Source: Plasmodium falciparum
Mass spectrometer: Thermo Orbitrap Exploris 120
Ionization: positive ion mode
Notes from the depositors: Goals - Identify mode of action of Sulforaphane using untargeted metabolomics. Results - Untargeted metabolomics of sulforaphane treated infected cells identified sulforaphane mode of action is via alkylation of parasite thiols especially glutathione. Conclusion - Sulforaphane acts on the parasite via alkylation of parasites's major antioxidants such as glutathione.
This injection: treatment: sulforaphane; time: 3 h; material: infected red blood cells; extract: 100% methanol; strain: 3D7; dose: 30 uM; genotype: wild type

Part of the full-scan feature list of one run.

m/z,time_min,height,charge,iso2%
104.071,7.71,1.6e6,-,-
212.090,7.71,5.6e5,-,-
106.086,7.71,4.5e5,-,-
1026.715,7.71,4.2e5,-,-
855.225,7.71,4.1e5,-,-
227.168,7.71,3.5e5,-,-
215.094,7.71,3.0e5,-,-
684.683,7.71,2.8e5,-,-
566.428,7.71,2.5e5,-,-
699.257,7.71,2.2e5,-,-
276.144,7.71,2.1e5,-,-
410.215,7.71,2.0e5,-,-
186.124,7.73,7.3e5,-,-
532.254,7.73,4.1e5,-,-
684.281,7.73,3.4e5,-,-
300.780,7.73,3.0e5,-,-
184.144,7.73,2.6e5,-,-
158.096,7.73,2.4e5,-,-
370.208,7.73,2.3e5,-,-
446.323,7.73,2.0e5,-,-
239.112,7.74,1.9e6,-,-
348.773,7.74,8.5e5,2,-
327.170,7.74,7.1e5,-,-
399.187,7.74,6.6e5,-,-
212.088,7.74,6.2e5,-,-
213.095,7.74,4.7e5,-,-
253.085,7.74,4.0e5,-,-
212.105,7.74,3.5e5,-,-
340.278,7.74,3.4e5,-,-
312.265,7.74,3.4e5,-,-
679.543,7.74,3.0e5,-,-
790.844,7.74,2.8e5,-,-
711.278,7.74,2.5e5,-,-
766.538,7.74,2.5e5,-,-
679.561,7.74,2.2e5,-,-
351.251,7.74,2.1e5,-,-
133.133,7.76,6.1e5,-,-
225.132,7.76,4.6e5,-,-
129.102,7.76,4.0e5,-,-
685.300,7.76,3.8e5,2,-
